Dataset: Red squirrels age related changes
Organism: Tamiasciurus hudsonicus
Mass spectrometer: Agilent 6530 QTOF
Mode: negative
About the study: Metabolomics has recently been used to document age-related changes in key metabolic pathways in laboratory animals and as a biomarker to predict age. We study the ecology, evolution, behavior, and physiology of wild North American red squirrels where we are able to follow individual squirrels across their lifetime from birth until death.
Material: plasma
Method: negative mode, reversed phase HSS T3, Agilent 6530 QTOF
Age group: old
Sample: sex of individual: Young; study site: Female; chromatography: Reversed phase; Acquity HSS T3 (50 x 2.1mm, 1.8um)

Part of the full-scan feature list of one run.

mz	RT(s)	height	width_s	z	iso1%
173.009	52	9.8e3	6	-	-
187.042	53	1.4e4	5	-	-
160.841	53	9.0e3	11	-	-
229.048	54	2.4e4	5	1	8
283.103	54	1.4e4	5	1	17
116.035	55	1.1e4	6	1	9
128.035	55	1.6e5	5	1	7
145.014	55	3.4e4	6	-	-
240.049	55	1.5e4	5	-	-
185.993	55	8.9e3	5	-	-
247.984	56	9.2e3	5	-	-
243.061	56	1.0e4	4	1	12
89.025	59	3.7e5	6	1	4
201.038	59	7.2e4	11	1	8
208.973	59	2.3e4	15	-	-
187.043	59	1.5e4	5	-	-
279.041	59	1.4e4	8	-	-
189.040	61	1.7e4	5	1	9
167.020	61	1.4e4	6	1	9
147.027	61	9.5e3	4	-	-
191.019	62	1.4e5	5	1	7
115.003	62	1.2e4	4	1	4
303.042	62	8.9e3	6	1	13
310.969	63	1.0e4	5	1	10
157.011	63	8.6e3	6	1	6
195.810	67	1.2e4	13	-	-
197.807	69	1.5e4	14	-	-
128.035	73	7.5e4	6	1	7
151.026	78	5.2e4	7	1	7
180.066	81	6.7e4	5	1	11
117.019	81	5.4e4	5	1	5
279.039	81	5.4e4	5	1	11
189.040	81	8.7e3	8	-	-
248.053	81	8.6e3	6	1	14
289.067	83	9.6e3	6	1	14
222.989	87	8.7e3	10	1	7
171.027	90	1.6e4	12	-	-
162.838	91	1.3e4	66	-	-
161.044	92	1.2e4	13	-	-
103.040	92	3.9e4	9	1	5
229.069	92	1.9e4	9	1	10
117.019	92	9.3e3	5	-	-
243.064	93	1.9e4	5	-	-
160.842	93	1.5e4	65	-	-
160.998	93	9.3e3	11	1	5
215.035	96	8.6e3	10	-	-
130.087	98	4.1e4	9	1	7
147.066	98	1.0e4	12	1	10
198.074	98	8.5e3	6	-	-
129.061	103	7.6e4	10	-	-
365.041	112	1.6e4	7	1	13
96.961	112	1.3e4	15	-	-
267.074	113	3.7e5	6	1	12
535.155	113	8.3e4	4	1	24
303.050	113	6.1e4	7	1	14
335.061	113	2.4e4	8	1	17
557.136	113	2.0e4	4	1	24
325.032	113	1.0e4	11	1	15
387.022	113	9.2e3	13	1	16
207.077	134	2.4e4	9	1	13
190.051	134	1.1e4	8	-	-
115.040	141	4.7e4	13	1	6
232.976	149	1.6e4	25	1	9
188.986	154	3.6e5	7	1	7
164.071	154	1.4e5	7	1	10
232.059	154	1.8e4	8	-	-
117.055	155	1.3e4	7	-	-
117.056	185	2.4e4	7	1	7
172.991	188	5.2e4	7	1	7
218.103	203	3.6e4	8	1	11
212.002	207	8.4e3	7	1	10
117.056	216	2.2e4	6	1	7
145.051	220	1.5e5	7	1	7
203.083	221	1.5e5	6	1	15
409.167	221	3.8e4	5	1	26
407.173	221	1.8e4	5	1	33
431.149	221	1.6e4	6	1	29
241.054	221	1.5e4	6	1	13
239.060	221	1.2e4	6	1	19
429.154	221	8.4e3	6	1	32
263.036	222	1.1e4	7	-	-
273.065	222	1.1e4	9	-	-
271.071	222	1.1e4	9	-	-
261.041	222	8.9e3	7	1	14
181.050	235	3.5e4	7	1	11
254.081	237	3.5e4	5	1	14
218.105	237	2.6e4	5	1	13
156.066	242	9.1e3	6	-	-
285.062	246	2.0e5	9	1	12
571.131	246	1.4e4	4	1	29
160.841	246	1.0e4	11	-	-
307.044	246	1.6e4	10	1	15
162.839	246	8.9e3	11	-	-
258.992	258	9.8e4	15	1	11
269.066	261	1.1e4	8	1	16
129.056	269	1.1e5	9	1	7
153.019	274	6.5e4	21	1	8
329.028	275	1.6e4	15	1	20
242.997	284	2.7e4	14	1	11
129.056	293	1.3e5	9	1	7
178.051	295	5.2e5	5	1	10
357.109	295	2.9e4	4	1	21
379.091	295	2.1e4	5	1	21
214.027	295	1.3e4	5	1	14
236.009	295	9.9e3	7	1	13
246.038	296	2.0e4	7	1	14
338.893	296	1.3e4	5	1	14
160.841	298	8.3e3	11	-	-
273.007	315	3.0e4	12	1	11
137.037	328	3.0e4	5	1	8
194.996	328	1.1e4	5	1	10
297.064	328	1.1e4	5	1	15
205.024	328	1.8e4	6	1	9
187.007	335	1.4e4	13	1	9
131.071	340	3.5e4	5	1	7
212.979	346	4.7e4	17	1	5
168.989	346	3.1e4	18	1	4
192.066	346	2.3e4	5	1	13
159.066	352	9.4e3	5	1	10
165.019	354	1.0e4	7	1	12
361.130	390	2.3e4	5	1	21
249.088	396	5.1e4	5	1	14
165.055	400	6.1e4	5	1	10
345.135	404	2.8e4	5	1	25
167.035	428	9.3e3	6	1	9
199.007	431	2.1e4	20	1	11
165.055	433	2.1e4	6	1	12
112.986	445	1.6e4	295	-	-
345.134	453	8.4e4	5	1	22
217.108	460	1.3e4	5	1	11
165.032	460	1.2e4	6	1	15
145.042	468	9.3e3	5	1	11
401.182	473	1.2e4	5	1	22
295.082	481	9.4e3	6	1	16
137.024	505	1.3e5	8	1	7
297.038	505	4.2e4	7	1	16
173.081	507	1.6e4	5	1	9
403.093	517	1.1e4	4	-	-
381.111	519	1.3e5	7	1	21
239.144	519	9.7e3	6	1	19
691.278	519	2.2e6	4	1	44
345.135	519	1.5e6	7	1	21
713.260	519	2.1e5	6	1	40
691.499	519	1.7e5	4	-	-
505.976	521	1.4e4	7	1	25
816.142	521	1.2e4	7	1	49
413.122	522	3.7e4	10	1	22
204.066	526	1.6e4	5	1	16
415.138	544	2.0e4	5	1	23
347.151	544	2.4e5	5	1	20
695.308	544	3.5e4	4	1	41
383.127	544	3.0e4	5	1	23
717.290	544	8.8e3	4	1	45
185.081	580	1.1e4	5	1	12
179.036	640	9.7e3	5	1	10
473.146	642	3.8e4	5	1	26
187.097	657	1.0e5	5	1	9
209.079	657	9.6e3	5	1	10
509.240	706	1.3e4	5	1	27
159.102	715	9.3e3	5	-	-
157.087	736	1.0e4	9	1	13
345.156	757	1.4e4	5	1	20
511.255	772	9.0e3	5	1	35
511.255	787	1.8e4	5	1	33
201.113	791	8.9e3	5	1	13
159.102	798	1.5e4	6	1	10
213.113	800	1.4e4	5	1	14
493.244	833	8.8e3	5	1	29
407.208	842	4.9e4	5	1	23
397.179	842	3.4e4	5	1	22
493.245	848	5.2e4	5	1	28
687.287	848	1.5e4	7	1	38
411.185	862	3.0e4	11	1	28
667.334	862	1.3e4	19	-	-
689.303	863	3.1e4	6	1	36
667.334	881	2.8e4	5	1	39
653.354	894	2.0e4	4	1	34
215.128	906	1.1e4	5	1	15
513.271	909	3.0e4	5	1	32
229.144	913	8.5e4	5	1	13
297.131	913	1.0e4	5	1	15
513.271	937	2.5e4	5	1	29
511.256	948	1.3e4	10	1	30
275.093	954	9.0e3	5	1	19
513.270	955	9.4e3	8	-	-
242.176	960	1.8e4	5	1	17
495.260	961	9.5e3	5	1	30
307.061	962	1.7e4	24	-	-
185.118	963	9.9e4	5	1	11
511.255	972	1.4e4	5	1	36
497.276	972	1.4e4	5	1	27
491.302	981	2.5e4	5	1	29
187.133	992	8.5e3	5	1	14
966.001	998	1.8e4	3	1	21
119.036	998	1.4e4	2	1	7
415.198	1001	8.4e3	5	1	23
299.186	1002	2.6e4	5	1	19
229.144	1003	1.4e4	5	1	13
239.129	1005	9.3e3	6	1	15
637.359	1010	1.7e4	5	1	36
